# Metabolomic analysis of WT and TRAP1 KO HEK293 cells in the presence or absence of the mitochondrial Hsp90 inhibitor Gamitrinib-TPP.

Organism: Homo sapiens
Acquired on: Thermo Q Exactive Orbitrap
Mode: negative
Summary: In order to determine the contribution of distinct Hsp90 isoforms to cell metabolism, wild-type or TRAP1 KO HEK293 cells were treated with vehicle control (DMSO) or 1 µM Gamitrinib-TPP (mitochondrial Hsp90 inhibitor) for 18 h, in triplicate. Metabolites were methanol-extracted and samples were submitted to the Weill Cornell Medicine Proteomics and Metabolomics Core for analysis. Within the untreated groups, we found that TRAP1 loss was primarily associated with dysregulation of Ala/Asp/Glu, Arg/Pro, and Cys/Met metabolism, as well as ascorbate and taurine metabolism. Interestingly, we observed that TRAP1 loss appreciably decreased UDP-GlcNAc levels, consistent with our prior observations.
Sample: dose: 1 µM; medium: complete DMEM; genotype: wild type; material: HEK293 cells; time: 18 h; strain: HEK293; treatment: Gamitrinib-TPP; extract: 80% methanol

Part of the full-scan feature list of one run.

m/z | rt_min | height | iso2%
89.025 | 0.81 | 2.0e6 | -
89.024 | 0.88 | 2.0e6 | -
89.025 | 1.01 | 2.0e6 | -
141.017 | 1.72 | 5.9e6 | -
112.986 | 1.77 | 6.9e5 | -
92.026 | 1.92 | 1.0e6 | -
166.994 | 1.98 | 1.3e6 | -
127.015 | 1.98 | 7.2e5 | -
417.323 | 2.00 | 1.2e7 | 4
143.108 | 2.00 | 9.0e5 | -
393.278 | 2.00 | 7.1e5 | 33
265.148 | 2.02 | 9.7e5 | 5
403.307 | 2.02 | 4.9e5 | -
389.291 | 2.04 | 5.7e6 | 3
89.025 | 2.04 | 2.1e6 | -
155.002 | 2.06 | 2.1e6 | -
473.218 | 2.06 | 1.1e6 | 5
283.264 | 2.09 | 4.4e6 | 2
144.965 | 2.11 | 2.1e6 | -
281.249 | 2.11 | 4.3e5 | 7
255.233 | 2.15 | 6.2e6 | 2
144.965 | 2.15 | 2.7e6 | -
141.017 | 2.17 | 6.4e6 | -
227.202 | 2.21 | 4.8e5 | -
257.176 | 2.27 | 1.2e6 | -
233.046 | 2.27 | 5.0e5 | -
199.171 | 2.32 | 8.5e5 | -
171.139 | 2.47 | 1.1e6 | -
89.025 | 2.49 | 2.0e6 | -
143.108 | 2.57 | 8.4e5 | -
157.123 | 2.60 | 9.9e5 | -
89.025 | 2.71 | 2.0e6 | -
150.002 | 2.75 | 8.1e5 | 4
155.002 | 2.77 | 2.0e6 | -
187.007 | 2.77 | 4.5e5 | 5
143.108 | 2.79 | 1.9e6 | -
166.994 | 2.82 | 1.2e6 | -
92.026 | 2.90 | 9.9e5 | -
89.025 | 2.99 | 1.9e6 | -
155.002 | 3.13 | 2.0e6 | -
112.986 | 3.17 | 3.6e7 | -
194.989 | 3.17 | 4.2e5 | -
197.963 | 3.17 | 3.9e5 | -
248.961 | 3.17 | 3.5e5 | -
129.056 | 3.19 | 1.1e7 | -
141.017 | 3.21 | 7.0e6 | -
127.015 | 3.32 | 6.9e5 | -
89.025 | 3.43 | 1.9e6 | -
115.077 | 3.46 | 5.7e5 | -
112.999 | 3.54 | 1.3e6 | -
89.025 | 3.59 | 1.9e6 | -
155.002 | 3.63 | 2.0e6 | -
166.994 | 3.70 | 1.2e6 | -
92.026 | 3.77 | 1.1e6 | -
97.041 | 3.77 | 8.0e5 | -
166.994 | 3.94 | 1.2e6 | -
166.994 | 4.10 | 1.2e6 | -
168.067 | 4.12 | 8.2e5 | -
89.025 | 4.17 | 1.8e6 | -
112.986 | 4.19 | 8.9e5 | -
127.015 | 4.19 | 6.7e5 | -
143.108 | 4.30 | 7.5e5 | -
166.994 | 4.32 | 1.2e6 | -
168.067 | 4.40 | 3.5e6 | 1
353.049 | 4.42 | 4.5e6 | 4
155.002 | 4.51 | 1.9e6 | -
115.040 | 4.58 | 2.8e6 | 1
166.994 | 4.62 | 1.2e6 | -
89.025 | 4.66 | 1.8e6 | -
143.108 | 4.73 | 7.1e5 | -
155.002 | 4.80 | 1.9e6 | -
127.015 | 4.80 | 6.5e5 | -
89.025 | 4.84 | 1.9e6 | -
111.020 | 4.86 | 9.8e5 | -
112.999 | 4.95 | 1.2e6 | -
166.994 | 4.98 | 1.1e6 | -
112.986 | 4.98 | 8.2e5 | -
155.002 | 5.04 | 1.8e6 | -
143.108 | 5.04 | 7.2e5 | -
127.015 | 5.04 | 6.5e5 | -
127.015 | 5.22 | 6.5e5 | -
112.986 | 5.29 | 8.2e5 | -
89.025 | 5.31 | 1.9e6 | -
190.055 | 5.40 | 1.4e6 | 5
166.994 | 5.45 | 1.2e6 | -
178.051 | 5.47 | 4.8e5 | -
134.047 | 5.76 | 3.9e5 | -
127.015 | 5.82 | 6.8e5 | -
89.025 | 5.87 | 1.8e6 | -
155.002 | 5.93 | 1.9e6 | -
112.052 | 6.00 | 8.5e5 | -
155.002 | 6.02 | 1.9e6 | -
166.994 | 6.04 | 1.1e6 | -
127.015 | 6.04 | 6.9e5 | -
85.030 | 6.22 | 7.4e5 | -
112.986 | 6.24 | 7.4e5 | -
127.015 | 6.42 | 7.1e5 | -
155.002 | 6.53 | 2.0e6 | -
89.025 | 6.59 | 1.8e6 | -
112.986 | 6.70 | 7.1e5 | -
89.025 | 6.77 | 2.0e6 | -
192.034 | 6.77 | 8.2e5 | 5
164.072 | 6.97 | 2.6e7 | -
127.015 | 6.99 | 7.9e5 | -
246.075 | 7.03 | 1.5e6 | 2
164.072 | 7.05 | 3.5e7 | -
147.045 | 7.05 | 5.8e5 | -
351.133 | 7.05 | 4.5e5 | -
328.078 | 7.05 | 3.5e5 | -
89.024 | 7.07 | 2.2e6 | -
87.009 | 7.07 | 1.2e6 | -
92.026 | 7.07 | 6.3e5 | -
97.041 | 7.07 | 6.0e5 | -
114.020 | 7.15 | 6.2e5 | -
132.013 | 7.18 | 9.5e5 | -
143.108 | 7.20 | 8.3e5 | -
112.986 | 7.20 | 8.1e5 | -
131.091 | 7.22 | 2.9e6 | -
97.041 | 7.26 | 6.1e5 | -
92.025 | 7.26 | 6.0e5 | -
130.087 | 7.28 | 5.6e7 | -
112.999 | 7.28 | 1.3e6 | -
127.015 | 7.28 | 8.5e5 | -
283.164 | 7.30 | 3.6e5 | -
131.091 | 7.34 | 2.9e6 | -
281.099 | 7.34 | 4.7e5 | -
218.103 | 7.36 | 1.2e7 | 1
112.986 | 7.38 | 7.9e5 | -
300.107 | 7.40 | 5.1e5 | -
97.041 | 7.42 | 6.5e5 | -
130.051 | 7.48 | 1.3e6 | -
130.051 | 7.57 | 1.5e6 | -
89.024 | 7.59 | 2.3e6 | -
212.091 | 7.63 | 1.8e6 | -
166.018 | 7.63 | 1.1e6 | 5
283.164 | 7.63 | 4.3e5 | -
130.093 | 7.65 | 3.5e5 | -
112.986 | 7.69 | 7.6e5 | -
131.091 | 7.71 | 2.6e6 | -
181.051 | 7.71 | 5.2e5 | -
326.125 | 7.84 | 7.4e5 | -
127.002 | 7.86 | 6.7e5 | -
89.024 | 7.88 | 3.7e6 | -
203.083 | 7.97 | 3.5e6 | -
89.024 | 8.01 | 4.9e7 | -
160.062 | 8.01 | 9.3e5 | -
292.141 | 8.03 | 1.2e6 | -
230.047 | 8.03 | 1.0e6 | 4
148.044 | 8.05 | 8.1e6 | 5
243.062 | 8.05 | 6.8e5 | -
187.042 | 8.09 | 8.9e6 | 1
186.046 | 8.09 | 2.3e6 | 28
288.986 | 8.09 | 8.3e5 | -
89.021 | 8.09 | 6.1e5 | -
101.024 | 8.09 | 5.8e5 | -
270.976 | 8.09 | 3.8e5 | -
201.038 | 8.14 | 1.3e6 | -
127.015 | 8.14 | 9.0e5 | -
89.024 | 8.18 | 1.1e8 | 1
171.028 | 8.18 | 2.2e6 | -
87.009 | 8.22 | 1.3e6 | -
146.966 | 8.27 | 4.5e5 | -
89.025 | 8.29 | 6.8e7 | -
112.986 | 8.29 | 7.3e5 | -
146.966 | 8.38 | 5.9e5 | -
141.017 | 8.40 | 1.1e7 | -
151.026 | 8.42 | 1.3e6 | -
127.015 | 8.42 | 7.8e5 | -
223.020 | 8.44 | 4.5e5 | -
112.986 | 8.48 | 7.4e5 | -
187.042 | 8.48 | 4.1e5 | -
151.026 | 8.51 | 1.6e6 | -
117.075 | 8.51 | 1.1e6 | -
127.015 | 8.51 | 8.4e5 | -
198.075 | 8.51 | 8.0e5 | -
114.020 | 8.51 | 5.8e5 | -
115.040 | 8.55 | 7.0e5 | -
127.002 | 8.55 | 6.0e5 | -
114.020 | 8.57 | 6.2e5 | -
117.075 | 8.59 | 1.1e6 | -
151.061 | 8.59 | 8.2e5 | -
116.072 | 8.61 | 2.0e7 | -
143.108 | 8.61 | 7.8e5 | -
112.999 | 8.63 | 1.4e6 | -
130.087 | 8.63 | 1.3e6 | -
115.040 | 8.63 | 7.6e5 | -
128.030 | 8.65 | 6.8e5 | -
280.104 | 8.65 | 4.5e5 | -
114.056 | 8.67 | 7.8e6 | -
87.009 | 8.67 | 1.2e6 | -
128.030 | 8.67 | 7.7e5 | -
128.031 | 8.67 | 7.5e5 | -
201.026 | 8.69 | 2.2e6 | -
213.013 | 8.69 | 9.0e5 | -
148.044 | 8.69 | 6.7e5 | -
146.966 | 8.69 | 3.7e5 | -
128.035 | 8.71 | 1.1e8 | 1
257.078 | 8.71 | 2.2e6 | -
430.084 | 8.71 | 5.9e5 | -
279.060 | 8.73 | 3.8e6 | 1
